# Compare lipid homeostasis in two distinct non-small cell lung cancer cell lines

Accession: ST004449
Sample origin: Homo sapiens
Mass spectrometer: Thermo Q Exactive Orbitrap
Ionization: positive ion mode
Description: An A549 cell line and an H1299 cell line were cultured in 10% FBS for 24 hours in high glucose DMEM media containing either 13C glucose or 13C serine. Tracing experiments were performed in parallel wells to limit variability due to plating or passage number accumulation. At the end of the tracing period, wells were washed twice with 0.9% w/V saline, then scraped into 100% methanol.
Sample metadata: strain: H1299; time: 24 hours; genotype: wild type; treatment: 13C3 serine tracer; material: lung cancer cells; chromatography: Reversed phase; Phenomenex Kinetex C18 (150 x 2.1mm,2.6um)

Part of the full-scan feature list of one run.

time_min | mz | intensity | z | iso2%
10.31 | 516.343 | 1.8e5 | 1 | -
10.51 | 748.550 | 1.6e5 | 1 | 12
10.72 | 642.211 | 5.7e5 | 1 | 36
10.81 | 571.397 | 8.2e5 | 1 | 6
10.81 | 566.442 | 2.6e5 | 1 | 6
10.89 | 744.561 | 6.8e5 | 1 | 11
10.89 | 606.449 | 6.4e5 | 1 | 6
10.89 | 749.543 | 3.1e5 | 1 | 12
10.89 | 766.544 | 2.7e5 | 1 | 15
10.92 | 829.483 | 1.7e5 | 1 | -
10.93 | 547.471 | 4.3e5 | 1 | 6
10.94 | 770.920 | 1.2e6 | 2 | -
10.94 | 781.910 | 8.5e5 | 2 | -
10.94 | 1227.756 | 3.3e5 | 1 | 44
10.94 | 792.901 | 3.3e5 | 2 | -
10.94 | 605.376 | 2.2e5 | 2 | -
10.95 | 657.234 | 1.4e6 | 1 | 6
10.95 | 759.929 | 5.2e5 | 2 | -
10.95 | 614.381 | 4.5e5 | 2 | -
10.95 | 761.914 | 4.1e5 | 2 | -
10.95 | 1540.833 | 2.6e5 | 1 | 60
10.95 | 772.548 | 1.5e5 | - | -
10.96 | 647.511 | 5.1e5 | 1 | 14
10.96 | 1518.851 | 1.6e5 | 1 | 58
10.96 | 523.299 | 1.2e6 | 1 | 10
10.96 | 669.897 | 1.1e6 | 2 | -
10.96 | 689.893 | 1.0e6 | 2 | -
10.96 | 1065.703 | 1.0e6 | 1 | 37
10.96 | 711.875 | 5.0e5 | 2 | -
10.96 | 1047.693 | 3.9e5 | 1 | 34
10.96 | 533.355 | 2.5e5 | 2 | -
10.96 | 682.392 | 1.5e5 | - | -
10.97 | 1356.799 | 1.5e6 | 1 | 47
10.97 | 700.884 | 1.0e6 | 2 | -
10.97 | 680.888 | 6.5e5 | 2 | -
10.97 | 722.532 | 3.1e5 | 1 | 10
10.97 | 1135.709 | 2.8e5 | - | -
10.98 | 697.876 | 1.6e5 | 2 | -
10.99 | 867.516 | 6.4e5 | 1 | 15
10.99 | 681.891 | 2.9e5 | 1 | -
11.00 | 884.543 | 1.3e6 | 1 | 16
11.00 | 854.538 | 2.5e5 | 1 | 15
11.00 | 748.548 | 1.9e5 | - | -
11.04 | 767.547 | 1.6e5 | 1 | -
11.06 | 744.561 | 1.0e6 | 1 | 11
11.06 | 638.336 | 5.8e5 | 1 | 8
11.06 | 845.617 | 3.3e5 | 1 | -
11.06 | 682.561 | 3.0e5 | 1 | 30
11.06 | 643.292 | 2.1e5 | 1 | -
11.07 | 588.354 | 6.0e5 | 2 | -
11.07 | 700.571 | 5.8e5 | 1 | 36
11.07 | 766.543 | 3.8e5 | - | -
11.07 | 1197.684 | 3.4e5 | 1 | 58
11.07 | 1136.713 | 1.9e5 | 1 | 39
11.07 | 612.163 | 1.7e5 | 1 | 30
11.08 | 520.508 | 3.1e5 | 1 | -
11.08 | 538.519 | 1.9e5 | 1 | -
11.08 | 610.336 | 1.7e5 | 2 | -
11.09 | 579.349 | 8.5e5 | 2 | -
11.09 | 844.614 | 6.0e5 | - | -
11.09 | 599.345 | 5.3e5 | 2 | -
11.09 | 632.464 | 1.6e5 | 1 | -
11.10 | 650.475 | 2.4e5 | 1 | 11
11.10 | 600.852 | 1.6e5 | 2 | -
11.10 | 889.499 | 1.2e6 | 1 | 15
11.10 | 849.506 | 5.8e5 | 1 | 17
11.10 | 911.481 | 2.8e5 | - | -
11.16 | 800.533 | 5.8e5 | 1 | 12
11.16 | 822.515 | 1.3e6 | 1 | 12
11.16 | 844.497 | 3.0e5 | 1 | 10
11.16 | 817.560 | 2.6e5 | 1 | 12
11.19 | 559.542 | 1.6e5 | 1 | -
11.20 | 597.488 | 1.6e5 | 1 | 12
11.21 | 695.510 | 1.7e5 | 1 | 11
11.22 | 673.528 | 9.9e5 | 1 | 11
11.23 | 747.494 | 7.0e5 | 1 | 10
11.23 | 769.476 | 2.0e5 | - | -
11.26 | 769.499 | 1.9e5 | 1 | 13
11.31 | 795.517 | 1.6e5 | - | -
11.32 | 523.472 | 4.4e5 | 1 | 7
11.32 | 817.499 | 2.7e5 | 1 | 10
11.32 | 812.543 | 1.7e5 | 1 | 13
11.32 | 805.484 | 1.6e5 | 1 | 16
11.33 | 934.641 | 5.9e5 | 1 | 18
11.33 | 756.481 | 4.0e5 | 1 | 10
11.33 | 539.497 | 1.8e5 | - | -
11.34 | 729.543 | 6.5e5 | 1 | 11
11.34 | 712.517 | 5.4e5 | 1 | 9
11.35 | 676.491 | 4.0e5 | 1 | 9
11.35 | 573.487 | 1.9e5 | 1 | -
11.36 | 566.454 | 6.0e5 | 1 | 7
11.36 | 1018.629 | 3.8e5 | 1 | 37
11.36 | 996.647 | 2.8e5 | 1 | 37
11.36 | 522.392 | 1.9e5 | 1 | -
11.37 | 798.563 | 4.0e5 | 1 | -
11.42 | 711.491 | 1.5e5 | 1 | -
11.43 | 661.528 | 6.5e5 | 1 | 11
11.44 | 644.509 | 1.5e5 | - | -
11.45 | 772.557 | 2.7e5 | 1 | -
11.45 | 719.569 | 2.6e5 | 1 | 21
11.45 | 824.580 | 2.3e5 | 1 | -
11.45 | 879.659 | 1.8e5 | 1 | 14
11.46 | 592.470 | 4.1e5 | 1 | 8
11.46 | 777.509 | 1.8e5 | - | -
11.48 | 865.496 | 3.9e5 | 1 | -
11.48 | 523.472 | 2.7e5 | 1 | -
11.49 | 821.533 | 1.2e6 | 1 | 13
11.49 | 826.544 | 5.8e5 | 1 | 13
11.49 | 853.481 | 5.0e5 | 1 | -
11.50 | 809.517 | 1.2e6 | 1 | 13
11.51 | 774.564 | 4.2e5 | 1 | -
11.57 | 716.229 | 7.9e5 | 1 | 36
11.57 | 611.503 | 1.8e5 | 1 | -
11.58 | 765.512 | 6.8e5 | 1 | 12
11.58 | 1044.644 | 4.5e5 | 1 | 24
11.58 | 775.454 | 3.6e5 | 2 | -
11.59 | 1022.662 | 3.4e5 | 1 | 24
11.60 | 634.480 | 2.1e5 | 1 | -
11.61 | 803.521 | 9.4e5 | 1 | 12
11.61 | 735.499 | 6.4e5 | 1 | -
11.61 | 759.488 | 4.1e5 | 1 | -
11.62 | 856.574 | 9.4e5 | 1 | 37
11.62 | 734.496 | 3.7e5 | - | -
11.63 | 834.593 | 9.5e5 | 1 | 38
11.64 | 750.563 | 5.6e5 | 1 | 14
11.64 | 873.488 | 2.9e5 | 1 | 18
11.64 | 744.486 | 2.4e5 | 1 | -
11.64 | 636.495 | 2.3e5 | 1 | -
11.66 | 879.496 | 9.1e5 | 1 | 10
11.66 | 738.527 | 2.5e5 | - | -
11.66 | 721.500 | 2.3e5 | 1 | -
11.67 | 743.482 | 5.4e5 | - | -
11.67 | 767.595 | 2.5e5 | - | -
11.69 | 687.543 | 3.3e5 | 1 | 13
11.71 | 786.572 | 1.2e6 | 1 | 15
11.71 | 791.527 | 5.4e5 | 1 | 15
11.72 | 717.553 | 7.8e5 | 1 | 11
11.72 | 900.559 | 4.2e5 | 1 | -
11.72 | 883.533 | 4.2e5 | 1 | 19
11.72 | 692.918 | 2.4e5 | 2 | -
11.73 | 623.502 | 1.1e6 | 1 | 7
11.73 | 905.515 | 5.3e5 | 1 | -
11.73 | 785.505 | 3.1e5 | 1 | -
11.73 | 647.421 | 2.7e5 | 1 | -
11.74 | 665.432 | 2.2e5 | 1 | -
11.74 | 1406.813 | 1.7e5 | 1 | 41
11.75 | 533.529 | 2.9e5 | 1 | -
11.75 | 722.532 | 2.1e5 | 1 | -
11.76 | 903.496 | 6.8e5 | 1 | -
11.76 | 686.181 | 3.5e5 | 1 | 36
11.77 | 1032.644 | 2.9e5 | 1 | 24
11.77 | 897.488 | 2.7e5 | 1 | 21
11.78 | 608.464 | 1.1e6 | 1 | 8
11.78 | 550.555 | 2.3e5 | - | -
11.78 | 771.515 | 3.5e5 | 1 | -
11.78 | 1010.661 | 2.5e5 | 1 | 22
11.79 | 1206.752 | 1.3e6 | 1 | 22
11.79 | 875.663 | 4.9e5 | 1 | 14
11.79 | 594.874 | 4.8e5 | 2 | -
11.79 | 614.870 | 2.3e5 | 2 | -
11.79 | 809.516 | 2.1e5 | - | -
11.79 | 690.506 | 2.0e5 | 1 | -
11.79 | 749.532 | 2.0e5 | 1 | -
11.80 | 761.515 | 5.8e5 | 1 | -
11.80 | 769.498 | 5.4e5 | 1 | -
11.80 | 811.521 | 5.4e5 | 1 | 10
11.80 | 603.879 | 4.3e5 | 2 | -
11.80 | 764.543 | 3.5e5 | 1 | 13
11.80 | 551.558 | 2.9e5 | 1 | -
11.80 | 890.655 | 2.6e5 | 1 | 28
11.80 | 566.417 | 2.2e5 | 1 | -
11.80 | 1373.815 | 1.6e5 | 1 | -
11.80 | 1203.733 | 1.5e5 | 1 | 47
11.80 | 1166.760 | 1.5e5 | 1 | 34
11.81 | 1184.770 | 1.4e6 | 1 | 26
11.81 | 1395.797 | 4.5e5 | 1 | 44
11.81 | 731.621 | 4.0e5 | 1 | 13
11.81 | 698.401 | 3.0e5 | 2 | -
11.81 | 772.545 | 2.2e5 | 1 | -
11.81 | 802.520 | 2.1e5 | - | -
11.81 | 1181.751 | 1.5e5 | 1 | -
11.82 | 687.410 | 6.6e5 | 2 | -
11.82 | 512.197 | 3.6e5 | 1 | -
11.82 | 747.516 | 2.5e5 | 1 | -
11.82 | 872.658 | 2.1e5 | - | -
11.82 | 678.405 | 1.9e5 | 2 | -
11.82 | 713.610 | 1.8e5 | - | -
11.82 | 709.392 | 1.7e5 | 2 | -
11.83 | 801.552 | 1.3e6 | 1 | 15
11.83 | 882.590 | 6.1e5 | 1 | 20
11.83 | 760.511 | 4.0e5 | - | -
11.83 | 798.562 | 1.8e5 | 1 | -
11.84 | 626.214 | 2.4e5 | 1 | 35
11.84 | 765.528 | 1.5e5 | - | -
11.85 | 845.512 | 2.9e5 | 1 | -
11.85 | 785.516 | 1.9e5 | - | -
11.85 | 656.461 | 1.9e5 | 1 | -
11.85 | 776.579 | 9.4e5 | 1 | -
11.85 | 882.569 | 8.9e5 | 1 | 20
11.85 | 860.608 | 8.5e5 | 1 | -
